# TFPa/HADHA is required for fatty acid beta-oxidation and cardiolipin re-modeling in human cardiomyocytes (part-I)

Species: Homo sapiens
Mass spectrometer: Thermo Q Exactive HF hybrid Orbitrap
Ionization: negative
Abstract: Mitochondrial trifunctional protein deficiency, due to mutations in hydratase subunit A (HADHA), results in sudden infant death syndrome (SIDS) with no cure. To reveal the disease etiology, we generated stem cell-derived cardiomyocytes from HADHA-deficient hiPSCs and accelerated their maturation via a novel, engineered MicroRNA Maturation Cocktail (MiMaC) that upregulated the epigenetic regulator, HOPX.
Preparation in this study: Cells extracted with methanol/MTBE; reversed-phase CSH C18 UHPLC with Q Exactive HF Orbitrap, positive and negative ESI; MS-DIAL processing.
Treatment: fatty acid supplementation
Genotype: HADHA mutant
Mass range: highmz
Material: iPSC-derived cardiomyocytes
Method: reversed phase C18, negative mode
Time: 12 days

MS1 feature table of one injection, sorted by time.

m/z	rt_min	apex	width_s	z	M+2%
1285.5713	0.66	2.8e5	2	1	37
1279.5559	0.66	2.0e5	2	1	36
1307.5675	2.45	5.7e5	3	1	60
1588.0143	3.58	3.7e5	2	1	50
1609.9959	3.58	2.9e5	2	1	77
1540.0143	3.62	5.2e5	1	1	48
1561.9956	3.62	3.3e5	2	1	-
1585.9944	3.63	1.9e5	2	1	-
1249.7081	3.67	5.0e5	2	1	28
1225.6639	3.67	2.0e5	2	1	53
1233.7109	3.76	3.0e6	3	1	26
1209.6680	3.76	7.7e5	3	1	63
1739.0545	3.76	7.0e5	2	2	-
1219.6954	3.76	6.8e5	3	1	28
1640.0450	3.76	6.1e5	2	1	54
1616.0463	3.76	4.4e5	1	1	54
1728.0634	3.76	4.3e5	2	2	-
1315.7140	3.76	3.5e5	3	1	27
1236.6842	3.76	3.5e5	3	1	35
1255.6919	3.76	3.1e5	3	1	30
1972.2298	3.76	2.7e5	2	1	58
1301.6980	3.76	2.3e5	3	1	24
1249.6787	3.76	2.2e5	3	1	-
1750.0458	3.76	2.2e5	2	2	-
1592.0448	3.84	1.4e6	2	1	53
1542.0288	3.84	6.1e5	2	1	46
1614.0259	3.84	5.3e5	2	1	62
1618.0579	3.84	3.8e5	2	1	48
1564.0102	3.84	2.2e5	2	1	-
1542.0278	3.90	3.2e5	2	1	-
1594.0567	3.90	6.5e5	2	1	49
1544.0439	3.90	7.9e6	2	1	47
1568.0393	3.90	2.2e6	2	1	43
1566.0248	3.90	1.3e6	2	1	-
1590.0229	3.90	3.3e5	3	1	-
1580.0283	3.90	3.0e5	2	1	44
1648.0306	3.90	2.0e5	2	1	54
1652.0251	3.94	2.3e5	4	1	-
1704.0588	3.96	2.9e5	2	1	-
1716.0445	3.96	1.3e7	2	1	56
1630.0432	3.96	3.0e6	2	1	50
1738.0246	3.96	1.8e6	3	1	57
1666.0286	3.96	8.0e5	3	1	-
1654.0426	3.96	7.9e5	2	1	-
1730.0751	3.96	4.6e5	2	1	59
1820.0262	3.96	2.7e5	3	1	64
1680.0597	3.97	6.4e5	4	1	-
1551.9953	3.97	2.6e5	2	1	49
1571.0593	3.97	2.0e5	3	1	18
1692.0437	3.97	9.9e5	3	1	53
1714.0241	3.97	2.0e5	3	1	-
1764.0400	3.99	5.0e5	2	1	60
1742.0584	3.99	3.4e6	2	1	56
1656.0582	4.00	1.3e6	5	1	53
1606.0386	4.00	2.1e5	4	1	40
1594.0577	4.00	2.0e5	3	1	-
1792.0618	4.01	7.1e5	4	-	-
1668.0436	4.01	7.0e5	3	1	34
1707.0780	4.01	4.3e6	3	-	-
1719.0626	4.01	4.0e6	3	1	20
1645.0748	4.01	6.3e5	3	1	27
1768.0752	4.03	1.6e7	3	1	59
1682.0750	4.03	4.5e6	3	1	53
1706.0744	4.03	4.1e6	3	-	-
1708.0812	4.03	2.3e6	3	1	14
1620.0736	4.03	1.1e6	2	1	56
1644.0674	4.03	6.1e5	3	-	-
1633.0612	4.03	5.4e5	4	1	22
1790.0549	4.03	1.2e6	4	1	-
1596.0729	4.03	7.6e5	3	1	51
1793.0656	4.03	3.1e5	4	1	-
1604.0263	4.03	2.7e5	3	1	-
1558.0697	4.04	5.9e5	2	1	46
1745.0783	4.05	7.5e5	3	1	24
1643.0386	4.05	2.7e5	3	-	-
1695.0626	4.05	2.6e5	3	1	-
1766.0570	4.05	2.0e5	3	1	-
1534.0714	4.07	2.6e5	2	1	42
1560.0882	4.15	2.3e5	2	1	46
1448.0680	4.15	2.0e5	2	1	30
1524.1039	4.15	1.9e5	2	-	-
1261.7409	4.20	6.8e5	3	1	28
1546.0588	4.20	6.2e5	2	1	-
1522.0585	4.20	2.4e5	3	1	46
1572.0694	4.21	6.2e5	2	1	38
1682.0731	4.21	2.7e5	3	1	87
1660.0910	4.21	1.2e6	2	1	51
1954.2753	4.21	4.1e5	2	-	-
1548.0749	4.22	1.1e7	2	1	47
1570.0549	4.22	6.3e5	3	1	-
1955.2793	4.22	4.5e5	2	1	31
1644.0971	4.22	4.2e5	2	1	57
1598.0893	4.22	3.1e5	2	1	50
1977.2607	4.22	2.4e5	2	-	-
1241.7380	4.26	5.3e5	3	1	30
1301.7594	4.26	2.3e5	3	1	32
1613.0651	4.28	3.1e5	3	1	-
1639.0822	4.29	4.2e5	3	1	54
1746.0898	4.29	2.8e5	5	-	-
1205.7540	4.29	2.5e5	4	1	30
